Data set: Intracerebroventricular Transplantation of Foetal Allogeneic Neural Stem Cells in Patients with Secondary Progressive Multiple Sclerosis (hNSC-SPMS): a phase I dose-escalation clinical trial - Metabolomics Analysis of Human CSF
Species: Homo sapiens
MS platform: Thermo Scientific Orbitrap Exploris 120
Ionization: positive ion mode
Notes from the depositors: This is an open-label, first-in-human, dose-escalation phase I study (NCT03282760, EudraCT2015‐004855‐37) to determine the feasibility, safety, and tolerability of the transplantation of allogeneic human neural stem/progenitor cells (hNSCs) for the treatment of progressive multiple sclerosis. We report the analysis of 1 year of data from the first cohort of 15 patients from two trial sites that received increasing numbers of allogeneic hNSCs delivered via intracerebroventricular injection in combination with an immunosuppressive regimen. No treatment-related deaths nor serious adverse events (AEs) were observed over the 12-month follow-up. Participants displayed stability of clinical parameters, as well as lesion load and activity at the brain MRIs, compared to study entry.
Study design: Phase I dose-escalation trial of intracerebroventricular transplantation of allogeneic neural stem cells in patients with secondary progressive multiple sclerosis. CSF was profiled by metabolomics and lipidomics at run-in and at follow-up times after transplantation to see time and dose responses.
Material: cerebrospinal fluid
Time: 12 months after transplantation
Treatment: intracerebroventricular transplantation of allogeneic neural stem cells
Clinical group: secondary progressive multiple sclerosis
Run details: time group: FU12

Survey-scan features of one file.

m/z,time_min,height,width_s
101.012,1.37,5.8e4,13
182.985,1.38,3.5e5,59
98.014,1.38,2.1e5,54
87.081,1.38,1.8e5,38
110.522,1.38,6.6e4,2
89.008,1.38,1.1e5,45
265.253,1.38,4.2e4,57
87.004,1.39,1.7e5,50
97.515,1.39,1.7e5,53
161.970,1.39,4.1e4,53
174.977,1.39,4.1e4,38
130.967,1.39,3.9e5,44
99.014,1.39,1.5e5,3
101.509,1.39,1.0e5,50
120.089,1.39,4.5e4,57
100.510,1.40,7.4e5,58
79.018,1.40,2.3e5,48
262.092,1.40,1.5e5,12
90.008,1.41,7.5e4,1
109.515,1.41,4.3e4,35
110.522,1.41,5.8e4,4
200.972,1.42,1.7e5,53
255.376,1.42,7.0e4,32
155.070,1.43,4.4e4,45
112.520,1.43,4.1e4,2
176.972,1.43,6.1e5,45
186.981,1.43,8.7e4,58
159.962,1.43,7.1e4,41
90.507,1.44,3.6e5,59
299.258,1.44,1.7e5,66
223.988,1.44,1.7e5,54
90.008,1.44,7.6e4,2
184.986,1.44,2.1e5,59
148.019,1.44,4.9e4,32
158.003,1.45,3.4e5,49
99.014,1.45,1.5e5,2
156.966,1.46,1.9e5,42
143.959,1.46,4.1e4,37
163.940,1.46,4.1e4,27
110.522,1.46,6.2e4,2
149.060,1.46,5.6e4,10
154.967,1.46,5.1e4,53
466.127,1.46,4.2e4,57
341.305,1.47,9.5e4,60
96.961,1.47,4.2e4,42
88.023,1.48,4.3e4,4
99.014,1.48,1.4e5,2
554.176,1.48,1.3e5,62
110.522,1.48,5.4e4,2
115.039,1.49,8.5e4,57
355.070,1.49,1.0e5,66
100.076,1.50,3.6e5,27
83.536,1.50,8.8e4,10
303.253,1.50,8.1e4,61
171.993,1.50,5.1e5,47
108.518,1.50,9.0e4,57
187.960,1.50,4.7e4,38
112.520,1.50,4.3e4,4
90.008,1.51,7.6e4,6
129.055,1.52,6.3e4,54
135.081,1.52,4.5e4,51
151.950,1.52,7.7e4,41
169.097,1.53,4.9e4,24
99.014,1.54,1.5e5,3
169.086,1.54,3.9e4,2
149.953,1.56,1.3e5,45
110.522,1.56,4.9e4,4
167.963,1.57,5.2e4,38
99.014,1.57,1.4e5,2
259.402,1.57,4.1e4,10
153.949,1.58,6.3e4,35
441.189,1.60,4.2e4,17
90.008,1.62,7.5e4,2
113.528,1.63,4.6e4,35
110.522,1.64,4.3e4,2
99.014,1.66,1.5e5,4
90.008,1.66,8.4e4,6
125.071,1.66,8.3e4,22
110.522,1.66,5.6e4,5
87.092,1.66,4.0e4,48
112.520,1.66,3.9e4,2
173.081,1.67,3.9e4,5
156.042,1.70,4.4e4,14
272.230,1.70,6.0e4,58
236.939,1.71,5.5e4,31
194.118,1.72,1.4e5,2
173.081,1.72,4.7e4,6
204.967,1.72,1.3e5,36
217.105,1.73,4.7e5,2
195.123,1.73,1.4e5,2
99.014,1.74,1.4e5,4
247.166,1.74,1.0e5,1
169.086,1.74,4.2e4,9
252.073,1.74,4.8e5,1
406.097,1.74,1.8e5,1
231.084,1.74,1.4e5,1
144.102,1.74,1.1e5,2
166.084,1.74,1.0e5,2
312.130,1.74,8.9e4,1
173.078,1.74,5.3e4,1
220.118,1.75,9.8e4,2
243.183,1.75,7.4e4,1
271.227,1.75,3.0e5,67
110.522,1.75,7.4e4,2
738.578,1.75,1.2e5,1
112.520,1.75,5.6e4,5
200.072,1.75,5.2e4,2
232.154,1.76,2.3e5,2
166.086,1.76,1.6e5,2
308.153,1.76,1.2e5,1
90.008,1.76,8.5e4,1
297.999,1.76,8.3e4,1
290.142,1.76,7.8e4,1
159.026,1.76,7.1e4,1
232.027,1.76,5.9e4,1
173.128,1.76,3.1e5,1
155.118,1.77,3.4e5,1
117.091,1.77,1.5e5,2
135.102,1.77,1.1e5,2
152.128,1.77,7.3e4,2
234.019,1.77,6.3e4,2
362.156,1.77,4.8e4,1
703.556,1.77,5.5e5,1
703.356,1.77,5.5e5,1
314.092,1.77,4.1e5,1
703.757,1.77,3.5e5,1
247.129,1.77,3.5e5,1
259.014,1.77,1.4e5,2
121.966,1.77,1.4e5,3
258.218,1.77,1.1e5,1
136.112,1.77,1.1e5,2
163.034,1.77,8.5e4,2
174.112,1.77,8.5e4,2
229.155,1.77,8.1e4,1
157.989,1.77,4.3e4,51
171.063,1.78,4.3e5,1
391.232,1.78,3.7e5,1
256.175,1.78,1.9e5,1
146.118,1.78,1.7e5,1
304.150,1.78,1.2e5,1
223.084,1.78,9.2e4,1
90.008,1.78,8.1e4,2
224.128,1.78,7.8e4,3
125.107,1.78,7.7e4,1
126.091,1.78,6.7e4,1
208.108,1.78,5.2e4,1
103.956,1.78,5.0e4,3
230.186,1.78,4.9e4,1
152.107,1.78,2.4e5,1
169.097,1.78,1.4e5,1
183.113,1.78,1.4e5,2
257.147,1.78,4.6e4,5
189.980,1.78,4.0e4,3
261.144,1.79,4.4e5,1
316.212,1.79,3.8e5,1
231.120,1.79,3.3e5,1
159.092,1.79,2.4e5,1
255.232,1.79,1.9e5,67
146.060,1.79,1.7e5,1
99.014,1.79,1.7e5,3
253.216,1.79,1.1e5,66
880.937,1.79,1.0e5,1
880.269,1.79,8.4e4,2
212.613,1.79,8.3e4,1
171.113,1.79,8.2e4,2
123.964,1.79,8.1e4,3
192.976,1.79,8.0e4,27
156.102,1.79,5.3e4,2
630.193,1.79,4.3e4,3
116.962,1.79,4.0e4,2
305.157,1.79,5.2e5,1
113.964,1.79,4.3e5,54
140.068,1.79,3.8e5,2
283.175,1.79,3.2e5,1
182.069,1.79,2.8e5,1
244.154,1.79,2.7e5,1
203.054,1.79,1.9e5,1
115.076,1.79,1.4e5,1
115.964,1.79,1.4e5,46
114.074,1.79,1.3e5,49
209.165,1.79,1.1e5,2
131.974,1.79,1.0e5,54
195.993,1.79,9.2e4,6
83.060,1.79,7.4e4,2
174.128,1.79,6.8e4,66
158.081,1.79,6.8e4,2
213.123,1.79,6.2e4,2
174.029,1.79,6.0e4,2
152.071,1.79,5.5e4,4
155.070,1.79,5.1e4,6
88.076,1.79,4.6e4,2
147.031,1.79,4.0e4,5
141.091,1.79,3.9e4,4
143.070,1.79,3.9e4,5
169.134,1.79,5.2e5,1
199.988,1.79,4.6e5,41
295.129,1.79,3.5e5,1
303.884,1.79,3.4e5,2
154.990,1.79,3.0e5,4
158.118,1.79,2.3e5,1
